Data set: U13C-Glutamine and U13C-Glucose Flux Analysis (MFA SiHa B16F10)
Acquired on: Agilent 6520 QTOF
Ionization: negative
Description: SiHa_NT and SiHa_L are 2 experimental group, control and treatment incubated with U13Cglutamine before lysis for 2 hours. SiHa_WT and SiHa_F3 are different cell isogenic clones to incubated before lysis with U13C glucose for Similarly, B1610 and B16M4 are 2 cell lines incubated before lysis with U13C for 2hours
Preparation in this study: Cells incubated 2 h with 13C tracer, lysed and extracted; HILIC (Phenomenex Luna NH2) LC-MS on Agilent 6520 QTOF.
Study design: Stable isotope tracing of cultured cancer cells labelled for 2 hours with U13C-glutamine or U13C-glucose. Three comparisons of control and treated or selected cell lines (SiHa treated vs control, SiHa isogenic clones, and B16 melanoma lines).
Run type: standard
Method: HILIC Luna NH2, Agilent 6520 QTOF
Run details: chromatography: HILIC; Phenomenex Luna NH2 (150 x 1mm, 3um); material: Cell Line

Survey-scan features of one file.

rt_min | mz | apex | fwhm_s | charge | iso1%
24.11 | 176.946 | 1.0e3 | 10 | - | -
24.13 | 196.908 | 2.1e3 | 107 | - | -
24.13 | 624.824 | 1.1e3 | 87 | - | -
24.15 | 491.803 | 1.6e3 | 16 | - | -
24.15 | 146.031 | 1.1e3 | 24 | - | -
24.15 | 422.987 | 9.9e2 | 11 | - | -
24.16 | 438.968 | 1.1e3 | 14 | - | -
24.18 | 194.940 | 2.2e3 | 59 | - | -
24.18 | 576.824 | 9.8e2 | 61 | - | -
24.20 | 551.820 | 1.2e3 | 9 | - | -
24.20 | 702.800 | 1.0e3 | 75 | - | -
24.23 | 295.895 | 1.5e3 | 12 | - | -
24.23 | 355.860 | 9.2e2 | 43 | - | -
24.25 | 554.820 | 2.2e3 | 302 | - | -
24.25 | 681.796 | 2.0e3 | 297 | - | -
24.25 | 317.896 | 1.8e3 | 102 | - | -
24.25 | 595.798 | 1.8e3 | 33 | - | -
24.25 | 492.804 | 1.6e3 | 80 | - | -
24.25 | 146.034 | 1.1e3 | 9 | - | -
24.25 | 392.858 | 1.1e3 | 39 | - | -
24.25 | 116.970 | 1.0e3 | 10 | - | -
24.25 | 296.892 | 9.5e2 | 5 | - | -
24.25 | 377.192 | 9.5e2 | 25 | - | -
24.25 | 432.264 | 9.4e2 | 26 | - | -
24.26 | 444.956 | 1.4e3 | 33 | - | -
24.26 | 350.920 | 1.3e3 | 7 | - | -
24.26 | 390.870 | 1.1e3 | 25 | - | -
24.26 | 521.851 | 1.0e3 | 26 | - | -
24.26 | 314.985 | 9.9e2 | 21 | - | -
24.26 | 175.167 | 9.9e2 | 24 | - | -
24.26 | 271.099 | 9.9e2 | 8 | - | -
24.26 | 598.826 | 9.7e2 | 10 | - | -
24.28 | 597.822 | 1.5e3 | 45 | - | -
24.30 | 478.841 | 1.5e3 | 13 | - | -
24.30 | 538.807 | 9.2e2 | 59 | - | -
24.31 | 581.816 | 1.5e3 | 145 | - | -
24.31 | 252.927 | 1.4e3 | 106 | - | -
24.31 | 330.907 | 1.3e3 | 39 | - | -
24.31 | 276.933 | 1.3e3 | 15 | - | -
24.31 | 604.817 | 1.1e3 | 149 | - | -
24.31 | 296.885 | 1.1e3 | 7 | - | -
24.31 | 450.941 | 1.1e3 | 14 | - | -
24.31 | 175.960 | 1.1e3 | 38 | - | -
24.33 | 502.841 | 2.3e3 | 310 | - | -
24.33 | 459.832 | 1.3e3 | 23 | - | -
24.33 | 168.968 | 1.2e3 | 76 | - | -
24.35 | 379.915 | 1.4e3 | 8 | - | -
24.35 | 373.869 | 1.3e3 | 71 | - | -
24.35 | 374.861 | 9.3e2 | 15 | - | -
24.38 | 340.902 | 1.3e3 | 11 | - | -
24.38 | 701.802 | 1.3e3 | 87 | - | -
24.38 | 559.813 | 1.2e3 | 146 | - | -
24.38 | 448.990 | 1.1e3 | 58 | - | -
24.38 | 297.037 | 9.9e2 | 5 | - | -
24.40 | 254.910 | 1.4e3 | 9 | - | -
24.40 | 698.767 | 1.0e3 | 27 | - | -
24.41 | 199.003 | 9.3e2 | 6 | - | -
24.43 | 416.272 | 1.0e3 | 76 | - | -
24.46 | 276.883 | 1.6e3 | 23 | - | -
24.46 | 191.024 | 1.1e3 | 34 | - | -
24.46 | 277.124 | 1.0e3 | 27 | - | -
24.48 | 551.814 | 1.4e3 | 53 | - | -
24.50 | 759.771 | 1.7e3 | 28 | - | -
24.50 | 726.792 | 1.2e3 | 88 | - | -
24.51 | 256.965 | 1.2e3 | 10 | - | -
24.51 | 538.947 | 1.1e3 | 18 | - | -
24.51 | 778.779 | 1.1e3 | 100 | - | -
24.53 | 285.103 | 2.3e3 | 11 | - | -
24.53 | 492.808 | 1.5e3 | 16 | - | -
24.55 | 314.982 | 9.3e2 | 9 | - | -
24.56 | 381.909 | 1.3e3 | 26 | - | -
24.56 | 404.983 | 1.3e3 | 63 | - | -
24.56 | 742.755 | 9.7e2 | 13 | - | -
24.58 | 254.914 | 1.4e3 | 16 | - | -
24.60 | 804.771 | 1.3e3 | 124 | - | -
24.60 | 623.823 | 1.1e3 | 20 | - | -
24.61 | 408.881 | 9.4e2 | 10 | - | -
24.63 | 759.775 | 1.5e3 | 10 | - | -
24.63 | 450.937 | 1.1e3 | 12 | - | -
24.63 | 983.001 | 1.0e3 | 36 | - | -
24.63 | 674.797 | 1.0e3 | 32 | - | -
24.65 | 275.884 | 2.2e3 | 163 | - | -
24.65 | 320.890 | 1.1e3 | 41 | - | -
24.65 | 417.873 | 1.1e3 | 37 | - | -
24.65 | 537.953 | 9.4e2 | 12 | - | -
24.66 | 265.006 | 1.8e3 | 20 | - | -
24.66 | 276.882 | 1.6e3 | 9 | - | -
24.66 | 116.969 | 9.9e2 | 10 | - | -
24.66 | 362.905 | 9.6e2 | 6 | - | -
24.68 | 516.821 | 1.4e3 | 13 | - | -
24.70 | 598.829 | 1.1e3 | 12 | - | -
24.70 | 373.869 | 1.0e3 | 14 | - | -
24.70 | 340.984 | 9.5e2 | 28 | - | -
24.70 | 176.943 | 9.3e2 | 23 | - | -
24.71 | 195.036 | 1.8e3 | 12 | - | -
24.71 | 373.872 | 1.0e3 | 11 | - | -
24.71 | 116.965 | 9.3e2 | 15 | - | -
24.73 | 705.990 | 1.3e3 | 7 | - | -
24.73 | 538.944 | 1.2e3 | 5 | - | -
24.73 | 593.782 | 1.1e3 | 106 | - | -
24.73 | 374.864 | 1.0e3 | 26 | - | -
24.73 | 294.988 | 9.6e2 | 11 | - | -
24.75 | 478.845 | 1.6e3 | 24 | - | -
24.75 | 276.933 | 1.3e3 | 21 | - | -
24.75 | 733.771 | 1.2e3 | 244 | - | -
24.75 | 443.874 | 9.9e2 | 52 | - | -
24.75 | 778.776 | 9.3e2 | 123 | - | -
24.78 | 202.058 | 1.1e3 | 26 | - | -
24.78 | 382.907 | 9.5e2 | 29 | - | -
24.78 | 314.988 | 9.4e2 | 18 | - | -
24.80 | 560.809 | 2.3e3 | 236 | - | -
24.80 | 372.963 | 1.9e3 | 29 | - | -
24.80 | 379.912 | 1.7e3 | 110 | - | -
24.80 | 598.820 | 1.3e3 | 6 | 1 | 38
24.80 | 358.004 | 1.2e3 | 18 | - | -
24.80 | 521.848 | 1.2e3 | 48 | - | -
24.80 | 452.821 | 1.1e3 | 36 | - | -
24.80 | 191.023 | 1.1e3 | 34 | - | -
24.80 | 371.004 | 9.6e2 | 10 | - | -
24.81 | 254.912 | 1.9e3 | 9 | - | -
24.81 | 450.943 | 1.0e3 | 6 | - | -
24.83 | 265.009 | 2.1e3 | 17 | - | -
24.83 | 270.944 | 1.3e3 | 43 | - | -
24.85 | 655.796 | 2.3e3 | 237 | - | -
24.85 | 742.760 | 1.0e3 | 111 | - | -
24.85 | 698.767 | 9.4e2 | 12 | - | -
24.86 | 277.120 | 1.0e3 | 7 | - | -
24.88 | 392.855 | 1.1e3 | 13 | - | -
24.88 | 598.829 | 9.9e2 | 8 | - | -
24.90 | 175.960 | 1.3e3 | 78 | - | -
24.90 | 199.003 | 1.2e3 | 30 | - | -
24.90 | 736.770 | 1.1e3 | 151 | - | -
24.90 | 176.941 | 9.7e2 | 6 | - | -
24.91 | 195.038 | 2.0e3 | 40 | - | -
24.91 | 192.073 | 1.5e3 | 15 | - | -
24.91 | 444.957 | 1.4e3 | 36 | - | -
24.91 | 330.907 | 1.3e3 | 47 | - | -
24.91 | 168.972 | 1.2e3 | 10 | - | -
24.91 | 356.005 | 1.2e3 | 20 | - | -
24.93 | 196.906 | 2.2e3 | 9 | - | -
24.93 | 358.882 | 9.2e2 | 29 | - | -
24.95 | 372.961 | 1.6e3 | 11 | - | -
24.95 | 296.886 | 1.1e3 | 31 | - | -
24.95 | 432.266 | 1.0e3 | 90 | - | -
24.96 | 193.058 | 2.3e3 | 63 | - | -
24.96 | 516.820 | 1.4e3 | 11 | - | -
24.96 | 208.937 | 1.0e3 | 5 | - | -
24.96 | 277.125 | 1.0e3 | 7 | - | -
24.98 | 437.973 | 1.5e3 | 132 | - | -
24.98 | 199.000 | 1.2e3 | 11 | - | -
24.98 | 417.875 | 1.1e3 | 32 | - | -
25.00 | 260.923 | 2.3e3 | 41 | - | -
25.00 | 705.995 | 1.2e3 | 55 | - | -
25.00 | 276.928 | 9.5e2 | 10 | - | -
25.03 | 448.987 | 1.1e3 | 30 | - | -
25.05 | 133.001 | 9.4e2 | 19 | - | -
25.06 | 459.833 | 1.3e3 | 83 | - | -
25.06 | 332.891 | 1.2e3 | 62 | - | -
25.06 | 277.126 | 1.1e3 | 11 | - | -
25.08 | 400.865 | 1.4e3 | 64 | - | -
25.08 | 726.784 | 1.3e3 | 11 | - | -
25.08 | 291.102 | 1.1e3 | 20 | - | -
25.10 | 146.031 | 1.4e3 | 83 | - | -
25.10 | 291.107 | 1.2e3 | 15 | - | -
25.10 | 358.000 | 1.1e3 | 7 | - | -
25.10 | 332.896 | 9.5e2 | 10 | - | -
25.11 | 275.886 | 2.2e3 | 12 | - | -
25.11 | 595.796 | 2.0e3 | 20 | - | -
25.11 | 717.761 | 1.0e3 | 76 | - | -
25.11 | 360.935 | 9.6e2 | 19 | - | -
25.11 | 286.051 | 9.4e2 | 20 | - | -
25.11 | 294.991 | 9.4e2 | 11 | - | -
25.13 | 314.884 | 1.6e3 | 56 | - | -
25.13 | 354.955 | 1.1e3 | 7 | - | -
25.13 | 356.000 | 1.1e3 | 29 | - | -
25.13 | 358.004 | 1.0e3 | 6 | - | -
25.13 | 277.121 | 9.8e2 | 17 | - | -
25.13 | 865.739 | 9.7e2 | 58 | - | -
25.15 | 194.941 | 2.3e3 | 14 | - | -
25.16 | 637.789 | 2.1e3 | 160 | - | -
25.16 | 168.968 | 1.4e3 | 19 | - | -
25.16 | 690.765 | 1.1e3 | 142 | - | -
25.18 | 538.948 | 1.5e3 | 114 | - | -
25.20 | 233.049 | 1.4e3 | 6 | - | -
25.20 | 314.985 | 1.1e3 | 32 | - | -
25.21 | 265.009 | 1.6e3 | 13 | - | -
25.21 | 374.862 | 1.3e3 | 15 | - | -
25.21 | 448.992 | 1.2e3 | 68 | - | -
25.21 | 330.904 | 1.0e3 | 12 | - | -
25.23 | 192.073 | 1.5e3 | 24 | - | -
25.23 | 199.005 | 1.1e3 | 8 | - | -
25.23 | 408.885 | 1.0e3 | 31 | - | -
25.23 | 538.809 | 9.4e2 | 62 | - | -
25.25 | 684.787 | 1.0e3 | 43 | - | -
25.25 | 452.820 | 9.6e2 | 32 | - | -
25.26 | 271.098 | 1.1e3 | 30 | - | -
25.26 | 521.977 | 1.0e3 | 9 | - | -
25.26 | 235.924 | 1.0e3 | 32 | - | -
25.28 | 734.772 | 2.2e3 | 127 | - | -
25.28 | 478.842 | 1.7e3 | 58 | - | -
